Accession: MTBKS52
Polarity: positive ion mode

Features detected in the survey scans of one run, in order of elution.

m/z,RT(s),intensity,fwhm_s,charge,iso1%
549.515,1061,3.9e1,14,-,-
599.517,1061,3.7e1,7,-,-
716.684,1061,3.2e1,5,-,-
627.547,1061,2.6e1,3,-,-
566.897,1061,1.8e1,4,-,-
215.128,1061,1.7e1,3,-,-
607.594,1062,5.6e1,6,-,-
574.523,1062,3.8e1,4,-,-
129.992,1062,2.8e1,5,-,-
744.727,1062,2.3e1,5,-,-
596.605,1062,6.6e1,3,-,-
644.608,1062,5.7e1,7,-,-
728.688,1062,2.6e1,6,-,-
170.099,1062,1.6e1,6,-,-
610.619,1063,6.1e1,9,-,-
562.525,1063,6.0e1,9,-,-
664.672,1063,5.9e1,6,-,-
593.579,1063,5.6e1,6,-,-
536.525,1063,4.8e1,4,-,-
598.531,1063,3.6e1,4,-,-
747.748,1063,2.1e1,7,-,-
515.428,1063,1.9e1,6,-,-
636.644,1063,7.0e1,6,-,-
565.549,1063,4.9e1,3,-,-
601.546,1063,4.9e1,4,-,-
586.511,1063,3.6e1,3,-,-
649.659,1063,3.1e1,5,-,-
570.485,1063,3.0e1,4,-,-
519.455,1063,2.4e1,4,-,-
742.718,1063,1.9e1,6,-,-
752.703,1063,1.2e1,3,-,-
564.544,1064,6.4e1,4,-,-
605.585,1064,6.0e1,3,-,-
617.569,1064,5.1e1,8,-,-
577.550,1064,4.7e1,6,-,-
687.646,1064,3.4e1,3,-,-
527.544,1064,2.0e1,5,-,-
726.694,1064,1.9e1,6,-,-
736.769,1064,1.4e1,5,-,-
616.575,1064,6.0e1,7,-,-
552.549,1064,5.9e1,6,-,-
642.601,1064,4.3e1,6,-,-
599.533,1064,4.1e1,5,-,-
522.494,1064,4.1e1,4,-,-
265.970,1064,3.6e1,5,-,-
533.485,1064,2.9e1,4,-,-
532.479,1064,2.8e1,5,-,-
498.509,1064,2.8e1,20,-,-
492.454,1064,1.6e1,3,-,-
590.563,1065,6.7e1,6,-,-
652.659,1065,5.5e1,7,-,-
690.683,1065,4.1e1,5,-,-
583.578,1065,3.9e1,7,-,-
629.584,1065,3.7e1,4,-,-
716.708,1065,3.0e1,5,-,-
362.935,1065,2.3e1,4,-,-
517.443,1065,2.2e1,11,-,-
597.500,1065,2.1e1,5,-,-
503.431,1065,1.8e1,5,-,-
555.464,1065,1.4e1,5,-,-
185.122,1065,1.1e1,4,-,-
618.594,1065,6.0e1,6,-,-
579.557,1065,5.5e1,7,-,-
548.518,1065,5.0e1,4,-,-
595.593,1065,4.7e1,4,-,-
546.500,1065,3.9e1,3,-,-
523.498,1065,3.5e1,8,-,-
628.568,1065,3.3e1,5,-,-
493.450,1065,2.8e1,8,-,-
655.589,1065,2.2e1,5,-,-
449.387,1065,2.0e1,6,-,-
770.754,1065,1.4e1,4,-,-
646.626,1066,6.1e1,6,-,-
603.555,1066,4.5e1,7,-,-
573.496,1066,3.3e1,4,-,-
722.718,1066,3.1e1,3,-,-
496.484,1066,2.7e1,9,-,-
665.681,1066,2.6e1,4,-,-
518.463,1066,2.0e1,4,-,-
610.485,1066,2.0e1,4,-,-
543.459,1066,1.9e1,7,-,-
605.572,1066,5.7e1,12,-,-
536.518,1066,5.2e1,4,-,-
666.694,1066,3.5e1,4,-,-
718.721,1066,2.7e1,5,-,-
657.610,1066,2.4e1,5,-,-
551.533,1067,4.9e1,5,-,-
547.490,1067,3.5e1,6,-,-
644.619,1067,3.3e1,4,-,-
273.893,1069,4.7e1,2,-,-
104.507,1069,3.8e1,2,-,-
445.794,1069,3.0e1,4,-,-
137.969,1070,6.1e1,5,-,-
272.891,1070,5.5e1,7,-,-
275.891,1070,5.2e1,3,-,-
169.983,1071,4.3e1,13,-,-
286.891,1071,4.0e1,5,-,-
140.957,1071,3.7e1,6,-,-
158.004,1071,3.6e1,5,-,-
420.791,1071,3.5e1,6,-,-
163.994,1071,2.0e1,4,-,-
155.971,1072,2.0e1,3,-,-
130.010,1072,1.5e1,8,-,-
358.819,1072,4.9e1,3,-,-
138.977,1072,3.5e1,3,-,-
156.970,1073,3.2e1,7,-,-
475.725,1073,3.0e1,5,-,-
446.722,1073,2.9e1,4,-,-
217.867,1073,1.4e1,4,-,-
213.892,1073,7.1e1,5,-,-
254.915,1073,5.8e1,7,-,-
370.835,1073,4.1e1,4,-,-
253.910,1073,4.0e1,5,-,-
353.841,1073,3.8e1,3,-,-
404.789,1073,1.3e1,5,-,-
133.931,1074,4.3e1,2,-,-
348.785,1074,1.7e1,3,-,-
129.956,1074,1.5e1,12,-,-
102.017,1074,1.3e1,4,-,-
275.889,1075,6.9e1,3,-,-
421.797,1075,2.1e1,6,-,-
171.995,1076,5.5e1,14,-,-
180.991,1076,1.7e1,7,-,-
259.889,1076,4.9e1,6,-,-
163.996,1076,1.8e1,5,-,-
566.713,1076,1.4e1,3,-,-
112.963,1077,4.5e1,4,-,-
112.019,1077,3.5e1,10,-,-
146.980,1077,2.9e1,7,-,-
147.971,1077,6.8e1,13,-,-
149.958,1077,5.0e1,9,-,-
494.820,1077,3.5e1,5,-,-
136.464,1077,2.4e1,4,-,-
420.783,1077,2.2e1,4,-,-
111.522,1077,1.7e1,5,-,-
124.961,1077,1.4e1,5,-,-
110.520,1078,3.5e1,9,-,-
109.021,1078,1.6e1,8,-,-
453.791,1078,5.9e1,10,-,-
299.908,1078,3.5e1,2,-,-
126.960,1078,2.2e1,5,-,-
112.960,1079,4.1e1,13,-,-
144.985,1079,3.4e1,8,-,-
208.420,1079,1.1e1,5,-,-
276.895,1080,3.6e1,4,-,-
242.891,1080,2.0e1,4,-,-
597.655,1080,1.6e1,4,-,-
155.996,1081,3.9e1,7,-,-
136.461,1081,2.1e1,3,-,-
217.862,1081,1.8e1,12,-,-
157.972,1081,1.1e1,7,-,-
156.971,1081,3.2e1,9,-,-
509.717,1081,2.2e1,5,-,-
318.948,1081,1.2e1,9,-,-
480.734,1082,3.0e1,7,-,-
235.878,1082,1.3e1,4,-,-
248.866,1082,1.2e1,3,-,-
110.523,1082,2.4e1,5,-,-
136.465,1082,1.9e1,8,-,-
102.090,1082,1.2e1,5,-,-
525.726,1083,2.2e1,4,-,-
481.730,1083,1.6e1,5,-,-
263.872,1084,3.6e1,7,-,-
131.980,1084,2.0e1,6,-,-
291.869,1084,1.1e1,4,-,-
244.876,1084,2.2e1,5,-,-
409.797,1084,1.1e1,4,-,-
185.988,1085,3.6e1,5,-,-
509.732,1086,2.7e1,5,-,-
245.872,1086,1.2e1,5,-,-
241.889,1086,2.5e1,3,-,-
285.897,1087,2.2e1,7,-,-
131.935,1087,1.5e1,6,-,-
145.937,1087,3.1e1,5,-,-
480.725,1088,3.2e1,8,-,-
244.871,1088,3.0e1,3,-,-
112.016,1088,2.0e1,7,-,-
111.974,1089,6.9e1,9,-,-
100.509,1090,2.0e1,3,-,-
363.792,1090,4.9e1,8,-,-
512.821,1090,1.1e1,5,-,-
115.970,1091,4.8e1,12,-,-
143.963,1091,4.4e1,53,-,-
304.893,1091,2.9e1,5,-,-
100.511,1091,1.9e1,5,-,-
597.647,1091,1.7e1,4,-,-
126.969,1093,1.8e1,5,-,-
149.955,1093,1.7e1,10,-,-
158.006,1093,1.2e1,5,-,-
453.788,1093,2.5e1,4,-,-
156.971,1094,1.4e1,7,-,-
142.964,1094,6.1e1,16,-,-
363.797,1094,4.7e1,9,-,-
185.988,1094,2.6e1,6,-,-
481.723,1094,1.2e1,4,-,-
480.711,1095,1.1e1,8,-,-
159.973,1096,5.8e1,15,-,-
305.912,1096,2.5e1,3,-,-
275.893,1096,1.7e1,4,-,-
131.936,1097,1.1e1,4,-,-
117.937,1099,1.9e1,16,-,-
258.888,1100,6.4e1,4,-,-
117.941,1100,1.6e1,6,-,-
154.974,1101,2.3e1,5,-,-
184.982,1101,1.2e1,4,-,-
155.008,1101,3.9e1,4,-,-
246.866,1102,6.7e1,11,-,-
145.929,1102,2.1e1,5,-,-
112.962,1102,1.4e1,9,-,-
111.022,1102,1.3e1,4,-,-
408.797,1103,3.2e1,4,-,-
111.975,1103,2.6e1,8,-,-
146.937,1103,1.3e1,5,-,-
118.943,1105,2.5e1,8,-,-
184.990,1105,1.2e1,4,-,-
102.091,1106,1.6e1,5,-,-
186.961,1106,3.9e1,13,-,-
182.987,1106,3.0e1,4,-,-
185.989,1107,2.3e1,6,-,-
115.972,1108,1.2e1,3,-,-
155.001,1109,4.2e1,3,-,-
145.957,1109,2.2e1,5,-,-
185.992,1109,1.9e1,8,-,-
182.982,1110,3.2e1,4,-,-
115.965,1110,1.1e1,2,-,-
142.965,1112,5.1e1,9,-,-
139.964,1112,3.7e1,4,-,-
149.958,1113,1.3e1,3,-,-
159.970,1114,3.0e1,4,-,-
363.789,1114,1.8e1,9,-,-
158.008,1114,1.1e1,4,-,-
135.951,1115,3.1e1,16,-,-
118.945,1116,3.9e1,11,-,-
100.934,1116,2.2e1,7,-,-
102.094,1116,1.4e1,7,-,-
130.968,1117,3.7e1,3,-,-
111.973,1117,1.6e1,5,-,-
145.940,1119,4.5e1,3,-,-
155.005,1119,3.4e1,11,-,-
128.957,1120,2.9e1,3,-,-
144.963,1120,1.2e1,3,-,-
118.947,1121,5.0e1,6,-,-
263.864,1121,1.8e1,7,-,-
146.939,1122,1.4e1,3,-,-
241.882,1122,1.2e1,4,-,-
107.956,1123,1.3e1,5,-,-
201.009,1123,1.1e1,3,-,-
112.961,1124,1.4e1,3,-,-
246.867,1125,2.1e1,3,-,-
128.954,1125,3.0e1,12,-,-
186.964,1125,2.1e1,9,-,-
185.987,1126,1.5e1,3,-,-
118.944,1127,5.4e1,13,-,-
160.988,1127,1.4e1,5,-,-
145.934,1127,2.7e1,7,-,-
107.953,1128,1.6e1,9,-,-
135.945,1129,2.6e1,3,-,-
160.994,1130,1.5e1,7,-,-
100.936,1130,1.2e1,6,-,-
135.949,1132,2.8e1,8,-,-
146.936,1133,1.5e1,7,-,-
163.943,1133,1.2e1,6,-,-
118.946,1134,4.2e1,18,-,-
453.784,1135,1.4e1,3,-,-
130.970,1136,3.0e1,14,-,-
128.955,1136,2.8e1,19,-,-
246.866,1136,1.6e1,5,-,-
185.986,1137,1.8e1,7,-,-
159.971,1138,1.8e1,10,-,-
408.787,1139,1.2e1,10,-,-
155.005,1139,2.1e1,6,-,-
130.968,1140,2.5e1,3,-,-
146.937,1140,1.1e1,5,-,-
102.089,1141,1.3e1,6,-,-
143.961,1142,3.3e1,15,-,-
135.948,1143,3.1e1,23,-,-
145.938,1144,3.7e1,3,-,-
117.939,1144,3.0e1,40,-,-
130.970,1144,2.3e1,5,-,-
163.943,1146,1.2e1,4,-,-
117.936,1148,3.6e1,6,-,-
142.966,1148,2.5e1,5,-,-
139.966,1148,2.4e1,7,-,-
100.936,1149,1.3e1,5,-,-
100.933,1149,1.1e1,4,-,-
155.005,1151,2.3e1,11,-,-
163.944,1151,1.6e1,4,-,-
145.935,1152,3.5e1,6,-,-
159.966,1152,1.7e1,3,-,-
142.964,1156,2.0e1,9,-,-
146.942,1156,1.3e1,5,-,-
128.953,1157,2.3e1,12,-,-
130.967,1157,2.1e1,4,-,-
185.989,1158,1.1e1,6,-,-
130.964,1164,1.4e1,5,-,-
186.958,1165,1.9e1,7,-,-
146.943,1167,1.3e1,3,-,-
159.973,1168,1.3e1,6,-,-
